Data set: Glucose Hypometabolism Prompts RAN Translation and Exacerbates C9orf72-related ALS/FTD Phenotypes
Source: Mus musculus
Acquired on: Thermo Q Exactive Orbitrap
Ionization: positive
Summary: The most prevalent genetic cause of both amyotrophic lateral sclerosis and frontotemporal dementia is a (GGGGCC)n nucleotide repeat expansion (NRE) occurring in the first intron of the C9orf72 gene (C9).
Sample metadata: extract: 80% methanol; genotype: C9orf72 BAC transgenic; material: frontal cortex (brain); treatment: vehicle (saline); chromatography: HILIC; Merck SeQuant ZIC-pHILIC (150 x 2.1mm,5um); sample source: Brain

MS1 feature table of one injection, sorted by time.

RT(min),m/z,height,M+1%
1.96,71.544,3.4e5,-
1.96,502.982,3.4e5,-
1.96,568.696,2.9e5,-
1.96,623.396,2.6e5,-
1.96,573.113,2.5e5,-
1.96,540.595,2.4e5,-
1.96,534.843,2.3e5,-
1.96,78.824,2.1e5,-
1.96,518.832,1.9e5,-
1.96,91.111,1.7e5,-
1.96,547.342,1.5e5,-
1.96,488.976,1.4e5,-
1.96,442.335,1.4e5,-
1.96,78.880,1.3e5,-
1.96,71.543,1.3e5,-
1.96,83.772,1.2e5,-
1.96,569.347,1.1e5,-
1.96,480.625,1.0e5,-
1.96,88.663,9.1e4,-
1.96,679.413,6.0e4,-
1.98,73.989,3.9e5,-
1.98,458.622,3.0e5,77
1.98,546.675,2.3e5,-
1.98,71.487,2.2e5,-
1.98,502.648,2.2e5,-
1.98,584.119,1.9e5,-
1.98,366.283,1.8e5,-
1.98,343.186,1.8e5,-
1.98,78.937,1.5e5,-
1.98,73.988,1.5e5,-
1.98,576.358,1.3e5,-
1.98,579.370,1.2e5,-
1.98,71.599,1.1e5,-
1.98,404.205,5.6e4,-
2.00,931.077,2.9e5,-
2.00,291.215,2.4e5,-
2.00,539.326,1.8e5,-
2.00,496.818,1.2e5,-
2.02,308.242,3.6e5,-
2.02,473.298,2.1e5,-
2.02,960.590,1.9e5,-
2.02,488.306,1.9e5,61
2.02,304.174,1.5e5,-
2.02,367.267,1.1e5,-
2.02,667.923,1.0e5,-
2.02,404.217,8.5e4,-
2.02,310.221,4.2e4,-
2.04,250.200,2.2e5,-
2.04,434.310,1.7e5,-
2.04,537.336,1.1e5,-
2.04,74.045,9.0e4,-
2.04,734.433,9.0e4,-
2.04,689.907,8.3e4,-
2.06,578.869,3.8e5,-
2.06,98.448,4.4e4,-
2.09,249.132,4.0e5,-
2.09,332.295,3.1e5,-
2.09,401.260,3.0e5,-
2.09,379.247,2.1e5,-
2.09,212.143,1.1e5,-
2.09,271.114,1.1e5,-
2.09,377.261,1.0e5,-
2.09,206.146,8.1e4,-
2.09,286.273,7.2e4,-
2.11,266.158,4.0e5,-
2.11,332.314,3.5e5,22
2.11,467.801,3.3e5,56
2.11,228.195,2.4e5,-
2.11,220.177,1.6e5,-
2.11,280.114,1.4e5,-
2.11,331.208,1.4e5,-
2.11,237.203,1.4e5,-
2.11,740.460,1.3e5,-
2.11,240.179,1.1e5,-
2.11,623.868,1.0e5,-
2.11,214.179,9.9e4,-
2.11,172.169,9.7e4,-
2.13,236.148,2.2e5,-
2.13,207.158,2.1e5,-
2.13,224.185,1.9e5,-
2.13,219.122,1.6e5,-
2.13,872.537,1.1e5,-
2.13,113.059,1.1e5,-
2.13,331.299,9.9e4,-
2.13,784.485,8.9e4,-
2.13,711.920,8.4e4,-
2.13,828.512,7.9e4,-
2.13,76.491,7.2e4,-
2.15,423.273,3.3e5,40
2.15,652.408,2.8e5,38
2.15,696.434,1.5e5,-
2.15,202.122,9.6e4,-
2.15,289.236,6.3e4,-
2.15,96.063,5.8e4,-
2.17,243.206,1.3e5,-
2.17,279.092,1.1e5,-
2.17,302.267,8.5e4,-
2.17,261.132,7.9e4,-
2.17,296.169,7.4e4,-
2.17,249.168,6.7e4,-
2.17,333.298,6.6e4,-
2.17,240.195,5.9e4,-
2.17,196.169,5.9e4,-
2.19,342.247,3.3e5,18
2.19,608.382,2.4e5,31
2.19,347.202,1.6e5,-
2.19,173.080,1.3e5,-
2.19,208.153,9.8e4,-
2.19,400.289,7.6e4,-
2.19,284.169,5.9e4,-
2.19,211.132,5.4e4,-
2.21,564.356,3.8e5,28
2.21,240.143,1.3e5,-
2.21,172.152,1.2e5,-
2.21,191.127,1.1e5,-
2.21,208.169,9.4e4,-
2.21,194.153,8.9e4,-
2.21,72.071,4.1e4,-
2.21,210.148,4.0e4,-
2.24,216.195,1.1e5,-
2.24,180.101,1.0e5,-
2.24,379.749,5.8e4,-
2.24,185.114,5.6e4,-
2.24,741.463,4.1e4,-
2.24,115.075,4.0e4,-
2.26,191.142,8.0e4,-
2.26,172.132,7.5e4,-
2.26,270.190,7.3e4,-
2.26,236.163,5.1e4,-
2.26,196.132,4.5e4,-
2.26,756.447,4.3e4,-
2.28,146.117,1.7e5,-
2.28,226.164,8.8e4,-
2.28,180.138,8.0e4,-
2.28,102.066,6.1e4,-
2.28,179.127,4.8e4,-
2.28,206.138,4.6e4,-
2.30,209.137,9.4e4,-
2.30,226.179,6.7e4,-
2.30,188.106,5.9e4,-
2.30,168.138,5.7e4,-
2.30,198.167,5.7e4,-
2.30,352.247,5.2e4,-
2.30,208.132,4.8e4,-
2.30,167.117,4.3e4,-
2.30,192.137,4.2e4,-
2.30,689.906,4.0e4,-
2.30,186.148,3.5e4,-
2.30,170.153,3.5e4,-
2.32,122.096,3.8e5,-
2.32,215.124,3.6e5,-
2.32,117.091,1.0e5,-
2.32,246.151,9.2e4,-
2.32,181.169,7.3e4,-
2.32,194.084,6.5e4,-
2.32,175.132,6.2e4,-
2.32,274.273,5.4e4,-
2.32,223.153,5.1e4,-
2.32,196.117,4.2e4,-
2.32,322.909,3.5e4,-
2.34,182.153,1.1e5,-
2.34,164.073,9.2e4,-
2.34,371.226,6.3e4,-
2.34,195.185,4.8e4,-
2.34,208.127,4.4e4,-
2.34,167.154,2.8e4,-
2.36,165.113,9.6e4,-
2.36,182.138,5.9e4,-
2.36,144.927,5.3e4,-
2.36,153.102,4.5e4,-
2.36,176.106,4.3e4,-
2.36,135.101,4.2e4,-
2.36,388.233,3.8e4,-
2.36,349.182,3.5e4,-
2.36,308.221,3.3e4,-
2.36,200.164,3.3e4,-
2.39,267.179,1.9e5,-
2.39,327.200,1.9e5,-
2.39,284.206,1.6e5,-
2.39,166.122,1.1e5,-
2.39,289.161,9.0e4,-
2.39,154.122,5.8e4,-
2.39,84.057,5.7e4,-
2.39,178.122,4.8e4,-
2.41,136.075,7.1e4,-
2.41,187.122,7.1e4,-
2.41,182.117,5.7e4,-
2.41,203.138,4.2e4,-
2.41,198.127,4.1e4,-
2.41,219.112,3.7e4,-
2.41,76.039,3.2e4,-
2.41,290.268,2.5e4,-
2.43,298.215,2.2e5,-
2.43,156.138,1.8e5,-
2.43,321.146,4.4e4,-
2.43,624.320,4.1e4,-
2.45,198.148,5.8e4,-
2.45,225.195,5.5e4,-
2.45,344.208,4.9e4,-
2.45,317.210,4.3e4,-
